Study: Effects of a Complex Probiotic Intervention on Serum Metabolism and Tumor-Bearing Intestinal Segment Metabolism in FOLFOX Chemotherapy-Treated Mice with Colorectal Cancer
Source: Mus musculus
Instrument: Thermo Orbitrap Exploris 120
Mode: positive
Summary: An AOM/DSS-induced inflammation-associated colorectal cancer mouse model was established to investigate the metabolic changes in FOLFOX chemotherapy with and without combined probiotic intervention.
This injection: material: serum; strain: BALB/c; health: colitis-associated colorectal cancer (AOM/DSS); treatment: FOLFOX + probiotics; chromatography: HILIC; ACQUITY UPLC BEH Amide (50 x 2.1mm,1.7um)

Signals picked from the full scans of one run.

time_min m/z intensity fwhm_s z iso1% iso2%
2.16 500.278 6.6e5 3 - - -
2.16 413.349 5.6e5 3 - - -
2.16 738.449 3.0e5 12 2 73 -
2.16 382.259 2.7e5 3 - - -
2.16 344.243 1.8e5 3 - - -
2.17 273.049 1.0e6 4 1 10 8
2.17 257.075 5.3e5 4 - - -
2.17 150.064 2.7e5 26 - - -
2.17 274.201 2.0e5 6 - - -
2.17 554.382 1.9e5 3 - - -
2.17 526.351 1.9e5 3 - - -
2.17 508.341 1.9e5 3 - - -
2.17 558.319 1.2e5 8 - - -
2.17 103.050 9.3e4 4 - - -
2.18 486.380 2.9e5 3 - - -
2.18 284.186 1.0e5 10 - - -
2.19 358.259 2.1e6 3 1 23 -
2.19 373.274 1.7e6 3 1 24 -
2.19 355.264 1.6e6 3 1 27 -
2.19 631.346 9.4e5 3 - - -
2.19 647.320 7.0e5 3 - - -
2.19 149.019 3.9e5 3 - - -
2.19 447.251 3.0e5 3 - - -
2.19 760.463 2.9e5 10 2 61 -
2.19 467.349 2.7e5 3 - - -
2.19 99.092 2.5e5 12 - - -
2.19 184.028 2.2e5 3 - - -
2.19 391.285 2.2e5 5 - - -
2.19 202.039 2.1e5 3 - - -
2.19 203.022 1.8e5 3 - - -
2.19 550.291 1.8e5 4 - - -
2.19 431.277 1.5e5 3 - - -
2.19 454.353 1.3e5 3 - - -
2.19 484.364 1.1e5 3 - - -
2.19 739.453 1.0e5 10 - - -
2.20 512.335 3.0e6 5 1 26 5
2.20 534.319 1.1e6 3 1 27 -
2.20 538.351 1.0e6 3 1 29 -
2.20 782.476 2.0e5 9 2 85 -
2.20 199.064 1.4e5 4 - - -
2.20 342.228 1.4e5 3 - - -
2.20 221.045 1.1e5 3 - - -
2.22 498.319 6.0e5 3 - - -
2.22 97.076 3.8e5 34 - - -
2.22 344.227 3.4e5 4 - - -
2.22 139.048 2.5e5 21 - - -
2.22 372.275 2.0e5 4 - - -
2.22 460.364 1.4e5 3 - - -
2.22 237.149 1.3e5 3 - - -
2.22 230.102 1.1e5 5 - - -
2.23 536.335 1.8e6 4 1 29 -
2.23 146.027 1.7e6 4 - - -
2.23 270.113 7.3e5 4 - - -
2.23 143.082 4.0e5 32 - - -
2.23 249.033 2.1e5 3 - - -
2.23 129.102 1.9e5 14 - - -
2.23 356.244 1.7e5 4 - - -
2.23 185.071 1.2e5 5 - - -
2.23 458.349 1.1e5 5 - - -
2.23 134.118 1.1e5 6 - - -
2.23 202.098 1.0e5 5 - - -
2.23 100.022 7.5e4 4 - - -
2.24 180.102 1.4e6 4 1 10 -
2.24 86.096 6.9e5 19 - - -
2.24 554.419 5.9e5 3 - - -
2.24 81.045 5.6e5 33 - - -
2.24 131.082 3.9e5 28 - - -
2.24 198.113 2.1e5 4 - - -
2.24 147.113 1.4e5 4 - - -
2.24 527.661 1.4e5 6 3 78 -
2.24 804.488 1.2e5 11 1 42 -
2.24 199.108 1.2e5 30 - - -
2.24 148.039 8.6e4 27 - - -
2.24 204.077 7.6e4 24 - - -
2.24 215.139 7.4e4 14 - - -
2.24 148.023 7.1e4 3 - - -
2.25 112.050 2.4e6 2 1 5 -
2.25 318.210 6.6e5 3 - - -
2.25 134.027 4.8e5 6 - - -
2.25 102.066 3.9e5 16 - - -
2.25 528.281 3.7e5 3 - - -
2.25 87.055 2.6e5 33 - - -
2.25 511.255 1.9e5 3 - - -
2.25 271.075 1.6e5 4 - - -
2.25 512.986 9.3e4 6 - - -
2.26 244.093 3.0e6 4 1 9 -
2.26 487.179 2.7e6 4 1 20 -
2.26 130.097 9.6e5 13 1 6 -
2.26 330.228 8.7e5 4 1 15 -
2.26 160.133 7.4e5 4 - - -
2.26 538.388 2.8e5 3 - - -
2.26 88.022 2.1e5 12 - - -
2.26 114.128 1.8e5 4 - - -
2.26 542.339 1.8e5 6 3 85 -
2.26 557.012 1.7e5 7 3 81 -
2.26 272.186 9.7e4 7 - - -
2.27 282.049 1.8e6 4 1 10 6
2.27 203.110 1.7e6 3 1 10 -
2.27 266.075 1.7e6 4 1 10 -
2.27 316.194 1.4e6 3 - - -
2.27 97.040 7.5e5 22 - - -
2.27 128.082 6.8e5 27 - - -
2.27 267.059 5.6e5 4 - - -
2.27 169.061 5.1e5 33 - - -
2.27 172.097 4.5e5 3 - - -
2.27 144.066 4.2e5 9 - - -
2.27 203.139 2.2e5 3 - - -
2.27 283.033 2.2e5 4 - - -
2.27 509.161 1.9e5 3 - - -
2.27 194.037 1.9e5 4 - - -
2.27 571.688 1.6e5 6 3 68 -
2.27 357.152 1.2e5 4 - - -
2.27 305.015 1.2e5 4 - - -
2.27 289.041 1.1e5 4 - - -
2.27 804.990 1.1e5 9 - - -
2.27 245.077 1.0e5 4 - - -
2.27 170.129 9.5e4 12 - - -
2.27 206.118 8.5e4 4 - - -
2.27 432.333 7.2e4 4 - - -
2.29 400.270 7.4e5 4 1 22 -
2.29 152.071 2.6e5 4 - - -
2.29 826.502 1.0e5 9 2 88 -
2.29 343.045 9.7e4 3 - - -
2.30 332.244 3.4e6 3 1 18 -
2.30 274.144 2.6e6 4 1 17 -
2.30 402.286 1.4e6 4 1 22 -
2.30 512.372 5.5e5 3 - - -
2.30 396.169 2.3e5 3 - - -
2.30 150.077 2.0e5 4 - - -
2.30 420.223 1.2e5 3 - - -
2.30 223.133 8.9e4 4 - - -
2.30 848.514 7.2e4 7 2 85 -
2.31 207.113 1.4e6 4 1 11 -
2.31 190.086 1.2e6 3 - - -
2.31 624.376 1.5e5 4 1 36 -
2.31 328.212 1.3e5 7 - - -
2.31 138.077 1.1e5 31 - - -
2.31 412.306 8.9e4 3 - - -
2.32 359.229 1.1e6 3 1 18 -
2.32 498.356 7.9e5 3 - - -
2.32 285.131 7.4e5 4 1 14 -
2.32 301.105 2.3e5 3 - - -
2.32 236.165 2.2e5 4 - - -
2.32 381.212 1.6e5 3 - - -
2.32 397.186 1.4e5 3 - - -
2.32 111.051 1.1e5 13 - - -
2.32 118.123 1.1e5 4 - - -
2.32 158.118 1.0e5 7 - - -
2.32 586.363 9.9e4 9 3 77 -
2.32 602.391 9.3e4 3 - - -
2.32 263.149 8.5e4 3 - - -
2.32 201.123 8.0e4 4 - - -
2.34 70.029 5.3e5 31 - - -
2.34 258.109 3.6e5 4 - - -
2.34 845.675 3.5e5 2 1 52 -
2.34 87.092 2.8e5 12 - - -
2.34 478.198 2.7e5 7 1 27 -
2.34 398.254 2.1e5 4 - - -
2.34 600.375 1.9e5 4 1 59 -
2.34 216.077 1.3e5 12 - - -
2.34 500.180 1.2e5 9 - - -
2.34 113.046 1.0e5 31 - - -
2.34 155.118 8.7e4 29 - - -
2.34 111.059 8.1e4 28 - - -
2.34 203.093 7.5e4 18 - - -
2.35 160.076 1.5e6 4 1 10 -
2.35 129.102 5.5e5 4 - - -
2.35 316.212 4.5e5 7 1 15 -
2.35 250.038 1.6e5 3 - - -
2.35 412.216 1.5e5 3 - - -
2.35 528.317 1.0e5 3 - - -
2.35 574.360 1.0e5 4 - - -
2.35 254.994 7.9e4 4 - - -
2.36 177.102 7.1e5 4 - - -
2.36 108.048 2.6e5 4 - - -
2.36 344.244 1.7e5 2 - - -
2.36 292.950 1.7e5 4 - - -
2.36 158.154 1.6e5 23 - - -
2.36 276.976 1.2e5 3 - - -
2.36 88.087 1.1e5 3 - - -
2.36 120.056 6.6e4 25 - - -
2.37 130.098 1.3e6 4 1 5 -
2.37 85.076 6.7e5 3 - - -
2.37 176.082 4.3e5 6 - - -
2.37 258.170 4.1e5 3 - - -
2.37 146.118 3.1e5 4 - - -
2.37 817.644 2.8e5 2 - - -
2.37 112.087 2.6e5 10 - - -
2.37 139.098 1.5e5 5 - - -
2.37 365.135 1.5e5 3 - - -
2.37 572.343 1.1e5 4 - - -
2.37 412.267 1.0e5 7 - - -
2.37 111.060 9.6e4 25 - - -
2.37 174.067 8.1e4 24 - - -
2.39 263.139 3.7e5 3 - - -
2.39 523.255 1.8e5 3 - - -
2.39 546.328 1.4e5 6 - - -
2.39 153.063 1.2e5 26 - - -
2.39 414.232 9.9e4 3 - - -
2.39 318.228 7.4e4 3 - - -
2.40 280.155 1.9e6 3 - - -
2.40 260.053 9.5e5 7 1 8 6
2.40 290.179 9.4e5 3 - - -
2.40 330.228 2.7e5 7 1 17 -
2.40 144.113 1.5e5 15 - - -
2.40 142.061 7.2e4 9 - - -
2.41 244.079 2.1e6 6 1 8 -
2.41 204.087 4.7e5 8 - - -
2.41 154.061 3.8e5 4 - - -
2.41 222.097 1.8e5 7 - - -
2.41 186.076 1.2e5 9 - - -
2.41 254.100 1.2e5 6 - - -
2.41 111.050 1.1e5 23 - - -
2.41 176.147 1.0e5 3 - - -
2.41 404.302 8.6e4 5 - - -
2.41 138.055 7.4e4 11 - - -
2.41 544.312 7.3e4 3 - - -
2.41 279.039 7.2e4 7 - - -
2.42 175.087 8.6e5 5 1 11 -
2.42 192.113 7.3e5 5 1 10 -
2.42 388.216 6.5e5 4 1 19 -
2.42 210.074 5.6e5 4 - - -
2.42 188.092 5.3e5 4 - - -
2.42 172.063 3.3e5 5 - - -
2.42 226.048 1.4e5 3 - - -
2.42 187.048 1.2e5 18 - - -
2.42 191.095 1.1e5 5 - - -
2.42 191.105 9.8e4 5 - - -
2.42 259.069 9.2e4 10 - - -
2.42 214.107 8.9e4 4 - - -
2.42 205.983 7.7e4 9 - - -
2.42 155.060 7.5e4 4 - - -
2.44 374.254 2.2e6 3 1 21 -
2.44 326.146 3.7e5 3 - - -
2.44 224.113 2.5e5 4 - - -
2.44 297.088 2.2e5 4 - - -
2.44 262.069 2.0e5 4 - - -
2.44 184.073 1.9e5 12 - - -
2.44 275.106 1.8e5 4 - - -
2.44 229.155 1.6e5 11 - - -
2.44 100.112 1.6e5 29 - - -
2.44 155.129 1.4e5 29 - - -
2.44 152.079 1.0e5 15 - - -
2.44 206.102 8.7e4 4 - - -
2.45 288.254 1.0e6 4 1 15 -
2.45 83.060 9.3e5 33 - - -
2.45 110.071 7.7e5 31 - - -
2.45 263.103 5.3e5 4 - - -
2.45 238.094 2.8e5 4 - - -
2.45 263.176 2.0e5 10 - - -
2.45 276.050 1.9e5 4 - - -
2.45 313.062 1.9e5 4 - - -
2.45 583.256 1.8e5 4 1 32 -
2.45 151.087 1.5e5 15 - - -
2.45 160.097 1.5e5 4 - - -
2.45 260.076 1.3e5 4 - - -
2.45 179.118 1.2e5 31 - - -
2.45 495.297 1.1e5 4 - - -
2.45 198.051 9.4e4 10 - - -
2.45 212.059 7.7e4 3 - - -
2.46 603.294 2.4e6 2 1 31 -
2.46 638.331 2.0e6 3 - - -
2.46 643.286 1.3e6 3 - - -
2.46 386.200 1.2e6 3 1 19 -
2.46 70.065 1.0e6 33 - - -
2.46 285.085 3.6e5 4 - - -
2.46 408.182 2.4e5 4 - - -
2.46 424.156 1.6e5 2 - - -
2.46 347.151 1.3e5 3 - - -
2.47 304.212 3.4e6 3 - - -
2.47 539.250 9.7e5 3 - - -
2.47 204.123 4.8e5 3 - - -
2.47 280.103 2.4e5 15 - - -
2.47 226.105 1.6e5 3 - - -
2.47 118.123 1.6e5 4 - - -
2.47 82.053 1.3e5 29 - - -
2.47 190.107 1.2e5 9 - - -
2.47 412.210 1.2e5 4 - - -
2.47 162.055 1.1e5 4 - - -
2.47 130.123 6.7e4 9 - - -
2.47 303.137 6.6e4 6 - - -
2.48 260.128 1.4e6 3 1 16 -
2.48 112.059 6.9e5 31 - - -
2.48 90.091 4.9e5 9 - - -
2.48 464.229 4.1e5 2 - - -
2.48 372.239 3.2e5 4 - - -
2.48 73.076 1.6e5 9 - - -
2.48 170.129 1.4e5 8 - - -
2.48 326.218 1.3e5 3 - - -
2.48 144.102 1.1e5 8 - - -
2.50 218.081 1.4e6 3 - - -
2.50 337.274 8.9e5 2 - - -
2.50 597.305 5.9e5 2 - - -
2.50 114.091 2.6e5 34 - - -
2.50 120.102 2.1e5 4 - - -
2.50 322.960 1.0e5 3 - - -
2.50 111.051 8.5e4 8 - - -
2.50 105.066 8.4e4 22 - - -
2.50 146.980 8.1e4 14 - - -
2.51 166.061 2.9e5 6 - - -
2.51 570.284 6.9e4 3 - - -
2.52 182.092 8.7e5 4 - - -
2.52 300.181 4.0e5 3 - - -
2.52 226.082 3.6e5 4 - - -
2.52 462.213 2.9e5 3 - - -
2.52 362.200 2.7e5 3 - - -
2.52 282.191 2.1e5 5 - - -
2.52 546.284 1.2e5 4 - - -
2.52 384.184 1.2e5 4 - - -
2.52 246.134 1.0e5 22 - - -
2.52 388.144 9.2e4 4 - - -
2.52 112.052 6.6e4 12 - - -
2.53 659.259 2.2e6 2 - - -
2.53 361.274 1.7e6 2 - - -
2.53 645.302 5.9e5 3 - - -
2.53 227.086 3.6e5 3 - - -
2.53 89.071 3.4e5 12 - - -
2.53 258.113 3.3e5 3 - - -
2.53 136.062 3.0e5 19 - - -
2.53 243.060 3.0e5 3 - - -
2.53 216.123 3.0e5 4 - - -
2.53 199.001 2.9e5 14 - - -
2.53 72.081 2.5e5 33 - - -
2.53 238.105 2.4e5 4 - - -
2.53 198.113 1.9e5 3 - - -
2.53 144.982 1.7e5 17 - - -
2.53 315.134 1.7e5 3 - - -
2.53 139.061 1.4e5 22 - - -
2.53 141.139 1.3e5 30 - - -
2.53 104.992 1.3e5 18 - - -
2.53 221.111 1.3e5 6 - - -
2.53 142.086 1.3e5 11 - - -
2.53 580.357 1.2e5 5 - - -
2.53 254.079 1.1e5 5 - - -
2.53 198.124 7.5e4 28 - - -
2.53 300.126 7.0e4 4 - - -
2.54 563.337 2.8e6 2 - - -
2.54 583.325 2.6e6 3 - - -
2.54 360.184 1.8e6 3 1 20 -
2.54 89.035 1.1e6 7 - - -
2.54 127.098 7.3e5 16 - - -
2.54 113.071 6.6e5 33 - - -
2.54 129.066 5.9e5 23 - - -
2.54 244.154 5.6e5 4 - - -
2.54 382.166 4.8e5 3 - - -
2.54 122.081 4.4e5 22 - - -
2.54 280.070 4.1e5 5 - - -
2.54 237.098 3.8e5 5 - - -
2.54 398.140 3.7e5 3 - - -
2.54 118.086 3.4e5 35 - - -
2.54 165.066 3.0e5 33 - - -
2.54 264.096 2.9e5 6 - - -
2.54 267.095 2.8e5 5 - - -
2.54 256.097 2.8e5 3 1 25 -
2.54 490.265 2.7e5 4 - - -
2.54 283.069 2.6e5 5 - - -
2.54 102.091 2.5e5 33 - - -
2.54 98.071 2.4e5 13 - - -
2.54 218.092 2.2e5 33 - - -
2.54 84.081 1.9e5 24 - - -
2.54 358.169 1.8e5 5 - - -
2.54 144.138 1.8e5 34 - - -
2.54 303.113 1.7e5 3 - - -
2.54 127.050 1.6e5 4 - - -
2.54 242.114 1.6e5 5 - - -
2.54 168.077 1.5e5 7 - - -
2.54 130.050 1.5e5 5 - - -
2.54 315.109 1.4e5 5 - - -
2.54 228.027 1.1e5 10 - - -
2.54 241.105 1.1e5 4 - - -
2.54 124.051 9.0e4 16 - - -
2.54 111.051 8.8e4 4 - - -
2.54 106.086 8.8e4 19 - - -
2.54 225.207 8.6e4 26 - - -
2.54 71.069 8.1e4 16 - - -
2.54 206.045 8.0e4 3 - - -
2.54 141.102 7.6e4 9 - - -
2.54 141.005 7.4e4 14 - - -
2.54 103.087 7.0e4 27 - - -
2.54 175.985 6.6e4 13 - - -
2.56 581.309 8.3e5 2 - - -
2.56 238.165 7.6e5 3 - - -
2.56 74.071 5.5e5 3 - - -
2.56 219.080 4.7e5 3 - - -
2.56 205.061 4.3e5 9 - - -
2.56 129.102 2.5e5 9 - - -
2.56 206.069 1.2e5 7 - - -
2.56 116.986 8.6e4 14 - - -
2.56 171.113 6.8e4 17 - - -
2.57 579.293 3.0e6 2 1 29 -
2.57 158.118 1.5e6 3 - - -
2.57 220.108 1.1e6 6 - - -
2.57 194.139 7.6e5 3 - - -
2.57 274.238 6.6e5 3 - - -
2.57 192.102 6.0e5 3 - - -
2.57 227.103 4.2e5 5 - - -
2.57 231.091 3.3e5 4 - - -
2.57 635.259 3.3e5 2 - - -
2.57 114.055 2.3e5 3 - - -
2.57 112.062 2.2e5 4 - - -
